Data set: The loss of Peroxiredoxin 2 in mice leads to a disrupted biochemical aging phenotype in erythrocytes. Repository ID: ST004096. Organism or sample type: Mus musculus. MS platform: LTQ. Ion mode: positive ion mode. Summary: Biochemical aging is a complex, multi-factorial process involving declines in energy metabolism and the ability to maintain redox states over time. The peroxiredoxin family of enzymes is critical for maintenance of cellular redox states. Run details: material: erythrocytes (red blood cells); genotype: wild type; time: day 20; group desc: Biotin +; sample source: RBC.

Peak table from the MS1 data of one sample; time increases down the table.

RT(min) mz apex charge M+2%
1.12 607.1 2.8e4 - -
1.12 475.6 2.0e4 - -
1.12 606.0 1.9e4 - -
1.12 508.0 1.4e4 - -
1.12 321.0 1.4e4 - -
1.12 267.1 1.2e4 - -
1.13 303.2 5.0e4 - -
1.13 258.9 2.4e4 - -
1.13 300.9 2.0e4 - -
1.13 106.2 1.4e4 - -
1.13 364.9 1.2e4 - -
1.14 336.8 2.1e4 - -
1.14 214.1 1.9e4 - -
1.14 221.4 1.5e4 - -
1.14 428.2 1.3e4 - -
1.14 167.0 5.8e4 - -
1.15 364.1 3.0e4 1 -
1.15 229.1 1.6e4 - -
1.15 670.8 1.6e4 - -
1.16 618.8 1.8e4 - -
1.16 668.0 1.8e4 - -
1.16 702.2 1.3e4 - -
1.16 251.1 5.7e4 - -
1.16 292.1 3.1e4 - -
1.16 113.2 2.1e4 - -
1.16 330.0 2.0e4 - -
1.16 392.9 1.6e4 - -
1.16 231.1 1.5e4 - -
1.16 391.9 1.5e4 - -
1.17 655.9 4.3e4 1 12
1.18 148.1 6.4e4 - -
1.18 443.6 6.3e4 1 -
1.18 273.0 2.7e4 - -
1.18 354.2 2.0e4 1 -
1.18 289.0 1.7e4 - -
1.18 290.2 1.5e4 - -
1.18 484.8 1.2e4 - -
1.18 112.2 1.5e4 - -
1.18 412.2 1.2e4 - -
1.20 209.9 5.8e4 - -
1.20 223.9 2.7e4 - -
1.20 178.0 2.4e4 - -
1.20 744.0 2.0e4 - -
1.20 111.1 1.4e4 - -
1.20 244.1 1.1e4 - -
1.20 180.2 5.7e4 - -
1.20 197.0 3.8e4 - -
1.20 116.2 2.1e4 - -
1.20 428.1 1.7e4 - -
1.20 233.3 1.3e4 - -
1.23 215.0 2.2e4 - -
1.23 837.7 1.3e4 - -
1.24 686.0 2.3e4 - -
1.25 383.2 5.2e4 - -
1.25 223.1 2.7e4 - -
1.25 247.1 1.5e4 - -
1.27 344.1 4.4e4 1 14
1.27 121.1 4.0e4 - -
1.27 352.2 1.4e4 1 -
1.27 410.2 1.2e4 - -
1.28 205.1 3.9e4 - -
1.28 160.1 1.4e4 - -
1.28 366.2 1.3e4 - -
1.29 235.0 3.0e4 - -
1.29 276.1 2.4e4 - -
1.29 278.2 1.6e4 - -
1.29 277.1 1.1e4 - -
1.30 145.1 4.9e4 - -
1.30 470.1 4.4e4 1 -
1.30 312.2 1.6e4 - -
1.31 138.2 5.8e4 - -
1.31 278.7 4.9e4 - -
1.31 184.1 2.4e4 - -
1.31 209.2 2.1e4 - -
1.31 556.1 1.7e4 - -
1.31 237.8 1.4e4 - -
1.31 130.1 7.8e4 - -
1.31 147.1 6.4e4 - -
1.31 274.1 2.7e4 1 -
1.31 336.1 2.6e4 - -
1.31 165.0 2.4e4 - -
1.31 698.2 1.4e4 - -
1.32 200.0 2.2e4 - -
1.32 239.1 1.1e4 - -
1.33 198.0 5.7e4 - -
1.33 276.1 3.8e4 - -
1.34 370.9 9.3e4 1 15
1.34 291.9 4.5e4 - -
1.34 366.0 4.4e4 - -
1.34 579.9 4.3e4 1 -
1.34 333.7 4.0e4 1 -
1.34 293.2 1.2e4 - -
1.35 397.1 5.8e4 1 -
1.35 640.1 3.9e4 - -
1.35 797.5 3.8e4 - -
1.35 666.0 2.6e4 1 16
1.35 246.0 1.9e4 - -
1.35 144.2 1.9e4 - -
1.35 580.8 1.8e4 - -
1.35 326.1 1.6e4 - -
1.35 338.0 1.5e4 - -
1.35 424.2 1.5e4 - -
1.35 380.9 1.4e4 - -
1.35 182.1 5.0e4 - -
1.35 320.1 3.2e4 1 -
1.35 355.1 3.0e4 1 -
1.35 336.5 2.9e4 - -
1.35 391.0 2.1e4 - -
1.35 414.9 2.0e4 - -
1.35 382.2 1.6e4 - -
1.35 924.1 1.4e4 - -
1.35 374.0 1.2e4 - -
1.35 420.1 1.2e4 - -
1.35 796.9 1.1e4 - -
1.36 400.2 5.7e4 - -
1.36 503.8 3.8e4 - -
1.36 337.0 2.2e4 - -
1.36 579.2 1.3e4 - -
1.36 544.2 1.3e4 - -
1.37 174.1 4.8e4 - -
1.38 205.1 3.9e4 - -
1.38 344.2 1.2e4 - -
1.39 380.0 2.7e4 - -
1.39 262.2 1.4e4 - -
1.39 388.2 9.1e4 1 9
1.39 163.1 3.0e4 - -
1.39 329.2 2.4e4 - -
1.40 128.2 1.8e4 - -
1.40 238.1 1.5e4 - -
1.40 232.1 1.4e4 - -
1.41 328.2 2.0e4 - -
1.41 226.1 2.0e4 - -
1.42 218.1 3.3e4 - -
1.42 162.1 1.7e4 - -
1.43 200.1 2.2e4 - -
1.43 208.1 1.6e4 - -
1.43 233.1 1.5e4 - -
1.44 322.1 4.0e4 - -
1.44 216.2 1.5e4 - -
1.44 330.0 1.3e4 - -
1.44 159.1 1.6e4 - -
1.45 179.1 1.9e4 - -
1.45 222.0 1.3e4 - -
1.46 121.1 5.1e4 - -
1.46 411.3 2.2e4 - -
1.47 164.0 3.8e4 - -
1.47 410.7 1.5e4 - -
1.48 100.2 2.7e4 - -
1.48 183.1 2.3e4 - -
1.48 189.1 1.7e4 - -
1.49 412.3 1.1e4 - -
1.50 590.0 3.2e4 - -
1.50 219.4 2.6e4 - -
1.50 447.0 2.1e4 - -
1.50 487.7 1.8e4 - -
1.50 322.1 1.7e4 - -
1.50 283.0 1.7e4 - -
1.50 349.5 1.5e4 - -
1.50 614.1 1.4e4 - -
1.50 421.0 1.4e4 - -
1.50 413.3 1.3e4 - -
1.50 243.1 1.3e4 - -
1.50 298.4 1.2e4 - -
1.50 255.1 1.2e4 - -
1.51 157.1 5.4e4 - -
1.51 267.1 2.6e4 - -
1.51 528.3 2.0e4 - -
1.51 285.1 1.6e4 - -
1.51 294.6 1.3e4 - -
1.51 315.1 1.2e4 1 -
1.51 321.0 1.2e4 - -
1.52 241.0 3.5e4 - -
1.52 265.9 3.4e4 - -
1.52 302.8 1.8e4 - -
1.52 299.1 1.3e4 - -
1.52 381.2 1.1e4 - -
1.52 227.1 1.6e4 - -
1.52 248.0 1.2e4 - -
1.52 524.9 1.2e4 - -
1.53 262.2 1.6e4 - -
1.54 380.1 1.5e4 - -
1.54 410.1 1.2e4 - -
1.55 125.2 1.8e4 - -
1.55 329.3 1.8e4 - -
1.55 144.1 1.8e4 - -
1.55 128.2 1.8e4 - -
1.55 308.1 1.1e4 - -
1.57 394.4 6.1e4 - -
1.57 487.7 1.2e4 1 -
1.57 122.2 2.1e4 - -
1.61 204.1 3.3e4 - -
1.61 226.1 2.1e4 - -
1.61 162.1 2.0e4 - -
1.62 329.8 2.2e4 - -
1.64 323.2 8.3e4 - -
1.64 645.1 1.4e4 - -
1.64 182.1 6.7e4 - -
1.64 336.9 4.6e4 1 -
1.64 187.1 4.1e4 - -
1.65 183.1 2.2e4 - -
